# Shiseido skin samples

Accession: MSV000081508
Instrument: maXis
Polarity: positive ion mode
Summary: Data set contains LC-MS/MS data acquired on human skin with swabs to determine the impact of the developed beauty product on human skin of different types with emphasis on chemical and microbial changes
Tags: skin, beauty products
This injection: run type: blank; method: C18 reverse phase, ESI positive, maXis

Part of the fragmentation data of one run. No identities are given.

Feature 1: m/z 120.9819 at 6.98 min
79.018 / 355
84.961 / 999
84.990 / 237
102.969 / 714
105.875 / 183
115.139 / 108
120.979 / 617

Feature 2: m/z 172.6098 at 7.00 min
155.003 / 999

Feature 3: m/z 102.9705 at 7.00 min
84.959 / 999
102.970 / 202

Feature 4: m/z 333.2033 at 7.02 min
97.062 / 94
98.976 / 99
235.086 / 101
271.081 / 105
278.188 / 99
283.885 / 127
290.893 / 88
313.185 / 141
331.317 / 116
333.200 / 999

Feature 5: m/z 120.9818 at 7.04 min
84.962 / 370
97.025 / 322
102.969 / 999
120.983 / 156

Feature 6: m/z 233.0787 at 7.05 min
190.111 / 203
191.889 / 47
219.946 / 235
233.078 / 999

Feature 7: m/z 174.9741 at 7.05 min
154.971 / 35
156.964 / 307
174.972 / 999

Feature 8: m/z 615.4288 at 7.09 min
172.127 / 231
188.949 / 287
206.192 / 209
217.888 / 314
368.207 / 209
417.318 / 345
424.728 / 253
438.851 / 221
518.262 / 314
615.428 / 999

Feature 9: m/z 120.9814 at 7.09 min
84.959 / 999
102.970 / 295
120.979 / 111

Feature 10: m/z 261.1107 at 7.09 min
109.064 / 102
183.041 / 75
261.113 / 999

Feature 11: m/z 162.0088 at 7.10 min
84.963 / 482
116.971 / 312
125.980 / 292
143.989 / 267
162.006 / 999

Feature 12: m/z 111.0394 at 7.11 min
81.948 / 42
88.024 / 999
92.986 / 62
96.010 / 112
97.027 / 134
109.039 / 212

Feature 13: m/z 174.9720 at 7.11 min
125.981 / 175
144.963 / 241
174.973 / 999

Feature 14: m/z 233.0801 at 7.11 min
160.881 / 260
175.935 / 177
183.921 / 216
191.943 / 184
227.957 / 140
230.104 / 150
231.089 / 142
233.084 / 999

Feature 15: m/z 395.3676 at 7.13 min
135.120 / 102
145.103 / 76
159.115 / 113
161.135 / 68
190.098 / 54
287.281 / 91
290.896 / 66
310.908 / 51
375.205 / 61
395.369 / 999

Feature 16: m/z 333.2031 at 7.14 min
158.944 / 174
158.992 / 171
160.992 / 195
290.898 / 168
313.285 / 182
315.004 / 216
320.390 / 238
331.301 / 326
331.393 / 155
333.199 / 999

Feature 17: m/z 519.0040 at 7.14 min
338.110 / 369
342.925 / 308
348.994 / 398
476.139 / 376
498.489 / 512
507.499 / 605
508.005 / 362
516.401 / 788
516.508 / 999
517.406 / 333

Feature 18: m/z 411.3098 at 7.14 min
81.042 / 175
127.110 / 170
147.118 / 146
191.183 / 136
264.220 / 185
283.246 / 199
291.129 / 140
332.976 / 160
341.180 / 152
411.311 / 999

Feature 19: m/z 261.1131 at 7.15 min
220.911 / 120
223.096 / 169
259.111 / 139
261.112 / 999

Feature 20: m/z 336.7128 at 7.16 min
85.097 / 950
91.049 / 537
99.978 / 530
133.100 / 617
145.099 / 530
177.009 / 913
195.019 / 999
219.016 / 944
301.257 / 530
329.880 / 672

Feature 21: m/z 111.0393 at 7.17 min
74.972 / 615
88.021 / 999
98.960 / 546

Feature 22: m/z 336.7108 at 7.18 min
141.172 / 472
147.117 / 606
177.008 / 999
179.182 / 547
213.166 / 477
219.018 / 964
220.123 / 572
254.881 / 487
319.141 / 487
321.287 / 457

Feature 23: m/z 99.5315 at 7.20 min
74.990 / 291
79.018 / 999
88.022 / 884
88.118 / 234
97.029 / 744

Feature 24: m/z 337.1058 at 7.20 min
111.119 / 107
207.011 / 53
207.961 / 75
235.093 / 69
254.874 / 153
308.848 / 64
335.168 / 82
335.307 / 62
337.104 / 999

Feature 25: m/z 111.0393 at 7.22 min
88.022 / 729
91.024 / 999
99.868 / 212
100.032 / 454

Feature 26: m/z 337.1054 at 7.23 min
137.135 / 237
229.156 / 182
272.883 / 253
286.928 / 239
309.931 / 239
314.660 / 256
317.212 / 209
324.697 / 224
324.714 / 245
337.104 / 999

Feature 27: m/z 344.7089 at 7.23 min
164.087 / 369
177.016 / 411
247.091 / 318
314.124 / 330
324.190 / 999
332.874 / 339
333.195 / 615
334.694 / 354
342.709 / 333
343.183 / 348

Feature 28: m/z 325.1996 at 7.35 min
190.093 / 163
241.199 / 55
278.113 / 90
296.313 / 35
308.907 / 229
309.273 / 55
313.119 / 92
325.200 / 999

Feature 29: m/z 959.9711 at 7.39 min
303.123 / 194
433.277 / 205
438.246 / 213
443.266 / 213
572.342 / 185
642.753 / 215
812.633 / 192
817.483 / 205
958.210 / 189
959.971 / 999

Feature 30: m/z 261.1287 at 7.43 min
153.817 / 33
159.120 / 118
189.041 / 129
202.895 / 118
211.956 / 64
233.033 / 113
261.130 / 999

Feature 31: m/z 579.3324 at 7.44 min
180.987 / 826
188.992 / 258
216.988 / 290
219.001 / 255
235.000 / 408
262.997 / 992
449.190 / 739
505.264 / 502
523.267 / 342
579.330 / 999

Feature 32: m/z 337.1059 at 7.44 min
171.115 / 97
231.985 / 82
248.939 / 97
289.247 / 83
290.895 / 92
298.688 / 98
299.894 / 87
327.906 / 112
335.211 / 112
337.109 / 999

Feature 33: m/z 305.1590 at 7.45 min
153.128 / 192
293.706 / 47
305.163 / 999

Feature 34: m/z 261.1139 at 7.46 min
194.910 / 999
228.130 / 288
229.138 / 127
243.925 / 669
259.154 / 754

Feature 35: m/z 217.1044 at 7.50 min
175.098 / 177
192.984 / 137
217.106 / 999

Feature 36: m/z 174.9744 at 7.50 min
156.960 / 197
174.974 / 999

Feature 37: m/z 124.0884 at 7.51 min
100.034 / 111
124.087 / 999

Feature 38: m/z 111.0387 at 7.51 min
79.020 / 360
90.318 / 64
90.525 / 413
99.529 / 360
99.594 / 71
99.903 / 60
108.515 / 349
108.532 / 999

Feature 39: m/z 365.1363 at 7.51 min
90.979 / 159
137.087 / 122
207.154 / 169
211.961 / 153
244.885 / 137
300.886 / 224
305.056 / 192
335.207 / 222
363.004 / 145
365.137 / 999

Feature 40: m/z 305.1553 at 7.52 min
97.992 / 128
234.967 / 31
243.052 / 173
267.083 / 93
285.280 / 77
287.095 / 121
303.163 / 100
303.231 / 107
305.157 / 999

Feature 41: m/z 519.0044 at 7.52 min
95.012 / 280
239.054 / 283
263.097 / 242
342.934 / 324
442.491 / 267
447.817 / 355
462.964 / 270
507.500 / 999
509.997 / 311
517.317 / 245

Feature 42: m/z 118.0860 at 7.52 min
100.028 / 130
110.842 / 35
118.084 / 999

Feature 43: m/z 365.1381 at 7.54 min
133.089 / 545
221.071 / 758
271.265 / 314
285.068 / 213
300.895 / 814
321.126 / 351
325.165 / 453
325.191 / 407
343.877 / 999
346.873 / 934

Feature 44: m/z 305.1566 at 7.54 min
85.098 / 349
205.142 / 266
213.038 / 317
213.090 / 369
213.203 / 52
285.059 / 389
305.160 / 999

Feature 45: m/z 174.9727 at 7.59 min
136.973 / 45
174.974 / 999

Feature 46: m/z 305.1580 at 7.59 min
163.105 / 209
240.248 / 235
247.166 / 132
257.247 / 285
268.215 / 53
276.197 / 91
295.194 / 543
303.226 / 135
305.156 / 999

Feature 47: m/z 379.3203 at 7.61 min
140.073 / 50
232.933 / 51
233.066 / 46
264.085 / 47
309.283 / 60
352.155 / 48
357.267 / 66
361.308 / 43
377.273 / 82
379.319 / 999

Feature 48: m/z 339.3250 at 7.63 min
153.127 / 201
155.182 / 242
191.184 / 215
234.908 / 210
275.261 / 294
279.265 / 258
303.235 / 208
304.306 / 242
331.215 / 999
337.114 / 599

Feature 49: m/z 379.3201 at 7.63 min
154.993 / 306
191.004 / 220
247.890 / 300
267.175 / 239
315.849 / 273
332.892 / 203
360.864 / 214
377.279 / 214
377.305 / 434
379.316 / 999

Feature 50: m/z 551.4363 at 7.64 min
259.034 / 245
313.207 / 731
314.200 / 260
319.932 / 251
331.217 / 933
355.200 / 282
423.745 / 220
527.998 / 324
549.300 / 239
551.435 / 999

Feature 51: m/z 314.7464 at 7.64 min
95.086 / 550
136.010 / 999
207.061 / 543
217.079 / 579
218.020 / 905
239.250 / 514
275.256 / 550
294.879 / 572
299.197 / 796
313.206 / 500

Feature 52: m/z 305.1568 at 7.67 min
101.127 / 32
231.101 / 260
235.136 / 128
259.240 / 108
259.879 / 32
285.315 / 119
288.224 / 66
292.934 / 90
305.160 / 999

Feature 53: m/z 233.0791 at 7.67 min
80.948 / 129
203.060 / 145
210.920 / 117
213.976 / 129
218.935 / 167
233.082 / 999

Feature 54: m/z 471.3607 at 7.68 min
109.103 / 157
147.118 / 114
191.112 / 146
256.148 / 124
261.177 / 127
284.199 / 120
331.215 / 104
401.020 / 104
449.005 / 120
471.364 / 999

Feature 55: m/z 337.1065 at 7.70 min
209.036 / 75
223.096 / 71
255.124 / 67
297.296 / 19
321.203 / 113
330.679 / 19
335.178 / 55
335.259 / 85
337.107 / 999

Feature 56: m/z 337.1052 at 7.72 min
125.056 / 108
135.973 / 81
139.115 / 111
190.100 / 85
225.151 / 118
320.153 / 67
334.202 / 119
335.153 / 126
337.106 / 999

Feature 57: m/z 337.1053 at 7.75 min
101.955 / 250
203.022 / 999
278.876 / 458

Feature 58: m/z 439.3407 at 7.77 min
153.092 / 92
167.035 / 88
172.148 / 105
191.183 / 125
198.953 / 88
334.999 / 135
411.167 / 96
436.840 / 99
437.338 / 97
439.338 / 999

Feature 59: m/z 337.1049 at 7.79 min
85.100 / 46
156.142 / 144
272.061 / 128
308.916 / 113
319.298 / 117
321.312 / 115
337.105 / 999

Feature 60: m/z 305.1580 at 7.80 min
97.992 / 54
99.087 / 30
204.040 / 111
254.057 / 91
305.157 / 999

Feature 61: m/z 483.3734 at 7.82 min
97.110 / 198
109.099 / 196
184.072 / 162
185.079 / 123
208.099 / 132
215.150 / 138
227.127 / 182
240.128 / 191
356.134 / 134
481.362 / 999

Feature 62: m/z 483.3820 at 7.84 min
164.116 / 73
251.087 / 81
256.879 / 80
271.931 / 74
337.935 / 90
369.209 / 103
425.348 / 82
480.325 / 124
481.340 / 84
483.377 / 999

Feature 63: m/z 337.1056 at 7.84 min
106.030 / 30
145.103 / 78
163.006 / 95
231.177 / 136
326.197 / 46
337.108 / 999

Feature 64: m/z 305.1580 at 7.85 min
155.987 / 141
185.044 / 196
293.102 / 131
303.217 / 155
305.159 / 999

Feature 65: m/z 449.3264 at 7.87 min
87.050 / 126
125.066 / 169
286.152 / 134
316.991 / 132
417.320 / 118
419.830 / 114
433.318 / 140
447.278 / 118
447.326 / 119
449.323 / 999

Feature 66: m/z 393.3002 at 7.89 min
137.097 / 60
139.079 / 128
261.254 / 86
291.077 / 59
345.242 / 108
347.249 / 98
368.787 / 128
391.285 / 70
391.314 / 71
393.299 / 999

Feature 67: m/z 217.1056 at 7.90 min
98.980 / 412
156.959 / 254
202.099 / 217
217.107 / 999

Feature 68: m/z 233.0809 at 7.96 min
97.100 / 287
111.117 / 356
233.082 / 999

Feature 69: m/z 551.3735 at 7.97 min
119.956 / 173
135.976 / 142
291.908 / 184
293.176 / 142
420.822 / 187
533.385 / 211
534.803 / 184
549.365 / 291
549.424 / 244
551.371 / 999

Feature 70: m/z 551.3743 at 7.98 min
109.100 / 97
121.097 / 101
312.264 / 140
419.266 / 99
491.363 / 97
523.370 / 107
528.496 / 132
548.401 / 127
549.365 / 273
551.369 / 999

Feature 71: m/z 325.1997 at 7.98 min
89.040 / 147
98.974 / 228
109.085 / 121
116.987 / 254
153.008 / 113
161.132 / 110
181.036 / 124
183.117 / 128
292.194 / 130
325.198 / 999

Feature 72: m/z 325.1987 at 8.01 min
95.083 / 122
113.135 / 95
153.009 / 214
158.011 / 92
175.147 / 156
176.024 / 199
235.172 / 139
283.322 / 140
290.895 / 91
325.203 / 999

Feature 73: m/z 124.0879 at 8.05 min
123.088 / 121
123.764 / 57
124.086 / 999
124.390 / 26

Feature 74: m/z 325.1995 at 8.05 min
217.075 / 139
235.035 / 32
261.885 / 88
279.902 / 67
289.153 / 115
291.272 / 111
300.670 / 32
325.200 / 999

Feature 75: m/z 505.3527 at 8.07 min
193.079 / 51
225.080 / 72
373.244 / 51
404.492 / 77
420.829 / 49
461.343 / 66
463.352 / 59
464.362 / 76
503.327 / 99
505.350 / 999

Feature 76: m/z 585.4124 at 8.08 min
151.116 / 77
205.012 / 107
436.368 / 103
447.305 / 127
454.803 / 84
491.807 / 82
574.792 / 97
582.861 / 121
583.462 / 86
585.416 / 999

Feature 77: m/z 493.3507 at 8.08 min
147.075 / 86
207.104 / 87
219.136 / 75
388.827 / 80
400.840 / 84
405.287 / 73
418.846 / 80
476.311 / 72
491.355 / 132
493.348 / 999

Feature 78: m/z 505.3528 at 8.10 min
287.105 / 83
363.271 / 89
379.289 / 89
407.861 / 73
442.333 / 70
487.345 / 68
503.288 / 67
503.326 / 120
503.370 / 73
505.348 / 999

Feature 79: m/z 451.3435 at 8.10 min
135.117 / 79
137.060 / 103
222.916 / 19
245.087 / 56
337.097 / 83
347.292 / 75
367.243 / 57
449.308 / 44
449.340 / 63
451.339 / 999

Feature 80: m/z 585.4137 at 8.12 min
121.128 / 121
169.098 / 107
174.135 / 95
295.216 / 90
297.262 / 81
529.446 / 84
582.414 / 80
583.370 / 83
583.441 / 94
585.414 / 999

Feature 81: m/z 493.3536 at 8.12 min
96.058 / 191
235.126 / 132
267.045 / 178
343.894 / 143
364.819 / 151
400.846 / 166
449.321 / 191
491.321 / 493
491.375 / 292
493.355 / 999

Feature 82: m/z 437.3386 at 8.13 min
133.103 / 192
182.122 / 192
207.176 / 164
278.911 / 166
331.151 / 161
389.813 / 190
418.853 / 157
421.831 / 206
435.307 / 269
437.342 / 999

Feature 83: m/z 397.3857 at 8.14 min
109.099 / 557
133.100 / 579
193.195 / 579
215.181 / 648
268.277 / 709
294.181 / 778
302.337 / 679
369.874 / 633
381.349 / 999
386.316 / 686

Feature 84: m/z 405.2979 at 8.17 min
122.053 / 122
149.056 / 321
159.117 / 112
167.067 / 114
194.077 / 77
207.957 / 90
210.993 / 46
279.231 / 94
402.227 / 54
405.298 / 999

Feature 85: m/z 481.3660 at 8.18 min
123.113 / 83
221.149 / 69
297.197 / 107
323.230 / 78
393.301 / 90
437.327 / 60
462.378 / 77
479.326 / 60
479.375 / 85
481.364 / 999

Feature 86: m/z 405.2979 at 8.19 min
105.032 / 90
149.058 / 110
151.081 / 75
167.067 / 49
179.110 / 65
279.237 / 32
282.159 / 68
306.690 / 12
349.183 / 54
405.296 / 999

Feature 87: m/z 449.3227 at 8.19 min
153.049 / 54
193.191 / 14
351.193 / 25
361.132 / 30
362.210 / 8
432.367 / 20
443.951 / 15
447.314 / 138
447.400 / 21
449.327 / 999

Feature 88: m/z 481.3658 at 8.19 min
143.071 / 179
155.100 / 198
179.106 / 198
205.018 / 179
302.988 / 216
373.081 / 246
388.270 / 160
468.245 / 176
479.341 / 158
481.364 / 999

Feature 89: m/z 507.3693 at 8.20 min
189.919 / 60
195.067 / 46
218.935 / 54
360.212 / 72
360.866 / 55
398.795 / 56
431.314 / 51
449.322 / 84
505.371 / 60
507.369 / 999

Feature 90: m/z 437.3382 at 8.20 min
153.086 / 100
184.893 / 123
218.932 / 120
288.084 / 117
294.208 / 175
302.891 / 104
321.079 / 109
369.229 / 117
435.271 / 130
437.337 / 999

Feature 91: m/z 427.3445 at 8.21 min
95.093 / 272
97.063 / 999
125.061 / 977
143.071 / 316
184.894 / 402
211.151 / 308
217.193 / 314
267.269 / 333
409.361 / 261
410.342 / 311

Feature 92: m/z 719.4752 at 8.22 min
117.090 / 243
259.174 / 422
264.116 / 194
265.177 / 233
291.209 / 238
331.208 / 219
438.218 / 299
531.369 / 339
611.308 / 215
719.477 / 999

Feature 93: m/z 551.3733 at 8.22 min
109.100 / 195
233.119 / 293
287.155 / 175
293.153 / 179
389.297 / 202
398.876 / 175
499.856 / 195
537.967 / 218
539.997 / 184
549.376 / 999

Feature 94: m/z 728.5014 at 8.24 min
121.057 / 125
176.137 / 99
202.073 / 94
242.914 / 122
243.170 / 87
474.208 / 102
680.522 / 86
724.477 / 85
726.482 / 88
728.492 / 999

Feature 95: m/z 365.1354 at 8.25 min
124.072 / 112
227.117 / 199
235.108 / 274
241.147 / 129
257.081 / 42
300.889 / 414
305.171 / 150
365.137 / 999

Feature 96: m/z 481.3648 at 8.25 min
173.119 / 372
184.888 / 288
191.107 / 381
283.850 / 259
313.278 / 265
412.838 / 336
461.345 / 450
478.353 / 349
479.371 / 673
481.371 / 999

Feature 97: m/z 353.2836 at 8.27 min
76.997 / 172
149.016 / 245
218.934 / 175
296.267 / 53
305.912 / 225
313.285 / 532
331.305 / 509
332.309 / 129
349.334 / 273
353.279 / 999

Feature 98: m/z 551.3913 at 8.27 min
119.081 / 593
153.092 / 481
196.138 / 718
285.815 / 512
380.241 / 493
491.345 / 668
498.796 / 468
548.392 / 525
549.369 / 706
549.441 / 999

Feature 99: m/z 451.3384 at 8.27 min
109.062 / 70
167.013 / 45
193.110 / 40
240.918 / 60
293.283 / 36
433.319 / 56
434.875 / 47
438.348 / 58
449.310 / 136
451.337 / 999

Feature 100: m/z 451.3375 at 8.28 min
90.976 / 108
140.070 / 97
169.012 / 79
235.113 / 93
409.319 / 102
412.377 / 171
432.803 / 73
433.327 / 102
449.340 / 93
451.337 / 999

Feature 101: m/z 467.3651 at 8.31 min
161.093 / 72
173.975 / 72
261.051 / 72
300.059 / 247
308.093 / 283
465.360 / 999

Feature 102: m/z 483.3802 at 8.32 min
175.116 / 136
195.135 / 142
211.132 / 179
245.061 / 139
399.820 / 118
423.321 / 115
438.836 / 111
460.353 / 134
481.353 / 276
483.376 / 999

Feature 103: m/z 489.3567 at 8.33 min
101.071 / 24
184.124 / 25
191.103 / 31
226.954 / 25
233.114 / 264
234.107 / 33
235.128 / 135
308.908 / 42
487.343 / 207
489.356 / 999

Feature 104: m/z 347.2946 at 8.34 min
98.973 / 196
177.079 / 170
211.164 / 156
219.028 / 141
249.149 / 172
252.292 / 38
254.747 / 40
307.966 / 101
326.095 / 76
347.295 / 999

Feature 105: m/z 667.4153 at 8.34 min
112.018 / 154
367.269 / 125
599.428 / 999
600.440 / 262
601.443 / 174
602.462 / 107
621.404 / 237
664.479 / 147
665.431 / 292
665.499 / 179

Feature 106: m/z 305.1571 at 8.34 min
179.027 / 26
303.142 / 173
305.158 / 999

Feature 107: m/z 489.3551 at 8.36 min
101.075 / 133
233.116 / 779
234.119 / 86
308.905 / 95
311.299 / 68
349.197 / 73
361.191 / 71
400.863 / 113
487.335 / 259
489.353 / 999

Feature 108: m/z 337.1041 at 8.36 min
127.025 / 34
180.123 / 34
224.064 / 36
278.054 / 138
332.880 / 117
335.177 / 106
337.103 / 999

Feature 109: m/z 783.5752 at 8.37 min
101.075 / 135
189.111 / 178
203.082 / 119
393.303 / 999
394.295 / 116
394.327 / 148
413.264 / 486
774.971 / 108
781.536 / 127
783.565 / 124

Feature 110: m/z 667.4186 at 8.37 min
90.976 / 247
263.238 / 181
371.248 / 164
599.428 / 999
600.426 / 402
621.397 / 170
622.431 / 164
664.475 / 227
665.442 / 263
667.415 / 161

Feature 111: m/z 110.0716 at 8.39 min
99.517 / 330
110.071 / 999

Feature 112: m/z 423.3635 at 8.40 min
161.130 / 315
187.146 / 396
217.197 / 456
240.916 / 405
308.908 / 459
309.134 / 321
327.262 / 426
328.275 / 543
421.331 / 645
423.362 / 999

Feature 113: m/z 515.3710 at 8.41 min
107.084 / 245
233.090 / 254
233.112 / 297
249.915 / 348
263.869 / 270
405.809 / 254
452.826 / 227
512.659 / 330
513.332 / 227
515.371 / 999

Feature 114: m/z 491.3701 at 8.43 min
221.087 / 134
235.131 / 321
308.900 / 126
400.838 / 111
406.706 / 83
421.367 / 112
475.377 / 82
488.377 / 104
489.357 / 324
491.368 / 999

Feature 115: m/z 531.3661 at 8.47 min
97.104 / 144
111.071 / 150
147.047 / 130
174.124 / 130
294.843 / 158
307.147 / 132
475.339 / 179
529.390 / 206
529.525 / 157
531.368 / 999

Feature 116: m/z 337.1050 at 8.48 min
107.090 / 212
132.857 / 33
228.134 / 138
272.845 / 109
283.277 / 109
330.900 / 149
335.113 / 138
337.106 / 999

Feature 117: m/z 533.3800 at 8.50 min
147.040 / 265
171.012 / 77
183.063 / 119
190.999 / 80
249.123 / 140
300.880 / 102
388.263 / 79
411.367 / 85
531.362 / 183
533.381 / 999

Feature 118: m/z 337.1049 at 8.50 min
126.126 / 146
180.912 / 125
274.848 / 152
294.883 / 78
319.176 / 108
320.844 / 127
321.343 / 95
335.161 / 95
335.290 / 104
337.107 / 999
